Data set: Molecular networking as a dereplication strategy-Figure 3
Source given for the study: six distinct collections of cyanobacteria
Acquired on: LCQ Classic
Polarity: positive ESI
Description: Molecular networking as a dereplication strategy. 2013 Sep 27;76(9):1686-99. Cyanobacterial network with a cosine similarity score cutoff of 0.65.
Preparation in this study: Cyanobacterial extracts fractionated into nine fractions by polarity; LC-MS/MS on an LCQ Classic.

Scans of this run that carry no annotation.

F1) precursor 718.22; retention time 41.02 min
444.94[8]|524.54[20]|540.33[10]|542.12[100]|671.64[6]|680.95[5]|681.91[8]|700.29[16]|708.14[7]|708.88[7]

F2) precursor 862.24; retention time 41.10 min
451.21[2]|504.22[2]|513.22[1]|536.85[4]|544.09[3]|576.12[2]|593.07[42]|594.15[12]|611.05[5]|708.13[38]|709.18[15]|725.06[1]|730.19[2]|747.12[3]|748.17[3]|790.00[2]|803.16[2]|826.18[1]|843.77[4]|845.51[3]|862.31[100]

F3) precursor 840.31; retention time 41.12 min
242.15[4]|269.80[10]|330.61[10]|358.88[3]|397.04[23]|400.32[6]|443.88[35]|482.08[22]|486.36[7]|571.02[100]|653.57[4]|654.29[4]|706.49[5]|724.12[9]|725.34[7]|793.78[15]|795.91[9]|822.09[25]|840.04[15]

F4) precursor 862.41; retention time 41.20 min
393.82[2]|443.97[1]|465.98[1]|483.88[2]|504.12[1]|505.13[2]|566.24[2]|593.05[28]|594.15[18]|707.56[2]|708.22[26]|709.20[16]|747.27[8]|748.25[5]|844.12[1]|862.32[100]

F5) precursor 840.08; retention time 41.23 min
327.41[4]|358.84[16]|397.04[28]|443.89[27]|482.05[18]|500.61[3]|570.35[11]|571.04[100]|579.97[7]|597.14[3]|628.18[4]|668.12[14]|706.71[5]|793.09[12]|821.93[21]|840.22[7]

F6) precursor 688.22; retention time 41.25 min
308.73[8]|398.62[10]|494.22[23]|512.17[100]|514.05[34]

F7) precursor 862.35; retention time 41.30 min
426.93[1]|443.99[2]|451.96[2]|484.27[3]|503.92[2]|537.00[4]|537.61[1]|576.87[2]|592.29[3]|593.07[30]|593.90[12]|621.02[4]|693.01[2]|708.13[41]|709.25[28]|747.24[7]|748.15[3]|764.31[3]|803.45[2]|844.21[1]|845.12[1]|862.30[100]

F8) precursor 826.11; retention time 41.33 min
269.81[9]|330.73[8]|358.97[33]|443.88[100]|462.44[17]|537.18[4]|547.34[4]|556.82[99]|598.10[15]|711.02[38]|757.47[11]|778.94[3]|780.30[13]|797.16[6]|807.89[62]|808.52[16]

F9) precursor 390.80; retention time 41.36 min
112.39[5]|148.84[100]|166.56[43]|189.62[21]|278.88[53]|336.15[4]|355.03[9]

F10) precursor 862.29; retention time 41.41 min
435.92[1]|445.22[2]|450.11[1]|485.08[1]|537.19[3]|549.03[2]|592.42[2]|593.09[37]|594.06[23]|610.98[1]|634.81[2]|708.14[40]|709.21[14]|746.85[2]|747.93[2]|765.12[2]|803.49[4]|862.30[100]

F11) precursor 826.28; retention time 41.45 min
269.87[6]|358.73[7]|396.98[5]|423.75[4]|443.77[46]|468.02[14]|556.90[100]|598.33[10]|612.25[12]|662.25[3]|672.73[6]|712.00[4]|766.21[12]|807.88[4]

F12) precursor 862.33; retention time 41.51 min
359.14[3]|359.84[1]|444.06[1]|449.91[1]|465.16[1]|466.04[2]|491.08[1]|503.94[1]|571.11[2]|571.99[1]|593.10[27]|594.09[23]|611.17[1]|620.04[2]|708.08[24]|709.15[17]|746.57[3]|747.58[10]|748.48[1]|843.74[2]|845.10[1]|862.31[100]

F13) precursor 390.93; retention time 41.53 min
148.99[94]|165.10[11]|166.79[39]|167.72[4]|189.33[42]|259.02[6]|260.47[24]|278.66[100]|372.98[14]

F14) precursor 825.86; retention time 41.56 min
330.40[7]|358.66[31]|399.99[13]|443.78[53]|556.89[100]|597.36[8]|626.73[4]|710.88[7]|758.39[20]|784.13[8]|807.72[8]|812.90[21]

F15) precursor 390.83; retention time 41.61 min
148.93[100]|166.67[77]|171.48[10]|185.69[6]|189.71[13]|259.38[16]|260.71[4]|279.04[31]|349.63[14]|353.68[8]|355.32[7]|356.06[29]|357.96[15]|372.37[10]

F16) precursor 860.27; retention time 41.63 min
590.16[33]|592.30[22]|618.25[6]|706.67[48]|725.14[10]|730.02[9]|745.08[100]|746.12[26]|770.15[19]|860.48[11]

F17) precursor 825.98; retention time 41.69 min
330.86[4]|358.91[61]|400.00[3]|443.77[100]|557.00[60]|693.16[9]|784.66[8]|807.75[4]

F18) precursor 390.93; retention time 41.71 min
112.02[4]|148.92[100]|166.77[35]|189.54[6]|260.32[22]|267.00[8]|278.79[25]|322.84[7]|359.53[6]|372.19[9]|373.25[12]|384.38[15]|386.59[4]

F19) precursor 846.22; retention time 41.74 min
349.90[7]|372.89[16]|383.77[32]|390.73[12]|453.05[5]|530.99[16]|534.90[23]|550.18[5]|554.20[7]|563.03[9]|591.00[81]|609.00[100]|609.83[37]|631.14[16]|638.15[5]|642.49[5]|689.03[8]|691.90[46]|710.86[12]|731.18[93]|736.04[8]|809.05[7]|826.98[4]|829.51[5]|846.36[25]

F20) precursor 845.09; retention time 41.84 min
270.13[44]|390.44[24]|394.67[43]|395.47[15]|425.05[8]|489.94[22]|510.66[19]|571.20[10]|590.91[83]|594.86[35]|608.91[27]|612.88[55]|630.74[86]|631.41[13]|660.11[16]|704.08[28]|707.84[14]|715.25[57]|729.07[70]|730.37[84]|731.39[51]|776.59[31]|785.34[75]|845.37[100]

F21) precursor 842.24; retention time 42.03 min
360.15[20]|397.32[24]|399.14[15]|443.87[14]|444.87[27]|482.94[31]|571.05[32]|572.06[100]|573.02[22]|610.24[36]|611.36[26]|628.97[8]|629.84[23]|630.68[6]|695.37[3]|703.03[4]|725.98[32]|727.13[35]|773.38[11]|780.30[4]|790.66[7]|795.28[9]|823.10[95]|823.82[13]

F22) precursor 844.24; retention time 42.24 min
483.34[22]|572.24[4]|573.51[6]|598.16[4]|616.90[4]|630.96[9]|651.94[9]|708.13[4]|729.20[100]|730.22[17]|747.15[9]|797.97[25]|808.22[17]|844.34[47]

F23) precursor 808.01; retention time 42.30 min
311.11[19]|321.05[32]|426.07[18]|450.77[24]|487.42[57]|495.05[21]|508.42[28]|562.97[35]|580.15[100]|581.74[15]|611.77[37]|642.85[10]|692.78[27]|711.31[38]|780.18[50]

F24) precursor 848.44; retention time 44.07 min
551.25[6]|578.97[12]|596.84[16]|606.23[37]|693.56[11]|694.20[100]|695.26[71]|736.54[4]|830.17[12]|832.83[7]|848.13[71]

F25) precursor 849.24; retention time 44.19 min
550.92[9]|569.74[7]|579.96[57]|598.12[18]|599.17[10]|694.25[100]|695.12[92]|696.14[58]|708.86[10]|733.07[8]|770.99[17]|802.83[9]|846.11[9]|847.46[35]|849.21[33]

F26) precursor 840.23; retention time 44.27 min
243.20[10]|358.08[6]|358.86[19]|396.83[51]|443.93[56]|481.89[47]|570.90[100]|580.04[7]|609.50[7]|610.18[13]|633.23[8]|641.13[5]|725.09[21]|750.12[18]|795.35[3]|822.18[54]|823.23[6]

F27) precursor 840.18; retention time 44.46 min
358.92[35]|396.93[26]|400.06[7]|443.81[25]|451.83[11]|481.85[24]|570.89[73]|597.46[5]|610.12[18]|703.06[4]|723.12[10]|735.62[6]|822.19[100]

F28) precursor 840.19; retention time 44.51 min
269.84[5]|358.78[30]|396.88[88]|443.78[34]|481.95[56]|495.29[3]|571.01[100]|610.03[9]|625.49[12]|655.66[13]|703.33[24]|725.34[4]|735.94[6]|772.72[17]|782.54[16]|822.30[36]

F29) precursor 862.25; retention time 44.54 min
358.76[2]|484.09[4]|537.95[3]|544.74[3]|590.47[1]|593.07[30]|594.12[9]|654.24[3]|708.09[23]|709.25[18]|746.18[3]|747.35[5]|748.31[2]|862.28[100]

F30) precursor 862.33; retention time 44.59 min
359.03[3]|393.96[11]|484.10[13]|503.87[2]|513.91[3]|537.15[3]|593.12[35]|594.20[15]|708.13[39]|709.28[4]|746.41[2]|747.12[4]|747.92[4]|844.54[3]|862.29[100]

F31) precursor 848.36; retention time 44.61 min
480.76[4]|490.16[10]|606.03[6]|694.57[78]|695.20[53]|734.23[15]|758.96[13]|761.83[6]|831.57[13]|848.22[100]

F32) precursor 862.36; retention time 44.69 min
358.73[4]|394.02[3]|398.61[5]|420.79[5]|443.70[2]|466.85[3]|537.28[3]|550.00[2]|565.28[4]|566.02[2]|570.96[1]|593.05[31]|593.97[21]|600.33[10]|635.81[2]|708.17[36]|709.12[22]|725.49[4]|730.11[3]|747.35[4]|862.26[100]

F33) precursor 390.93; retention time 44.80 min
112.58[10]|148.99[85]|166.66[60]|189.58[21]|259.68[5]|260.50[15]|278.68[100]|385.49[5]

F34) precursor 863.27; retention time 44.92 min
451.09[12]|483.79[13]|539.13[5]|559.62[5]|593.00[37]|594.04[49]|595.15[54]|708.11[16]|709.09[86]|749.34[17]|758.67[32]|794.39[16]|863.42[100]

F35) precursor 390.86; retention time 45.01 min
148.90[94]|149.57[4]|166.63[35]|189.57[19]|207.49[4]|260.48[23]|278.61[100]|312.74[10]|355.51[11]|360.46[6]

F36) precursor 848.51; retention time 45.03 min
661.73[3]|694.16[30]|695.16[36]|780.10[2]|848.17[100]
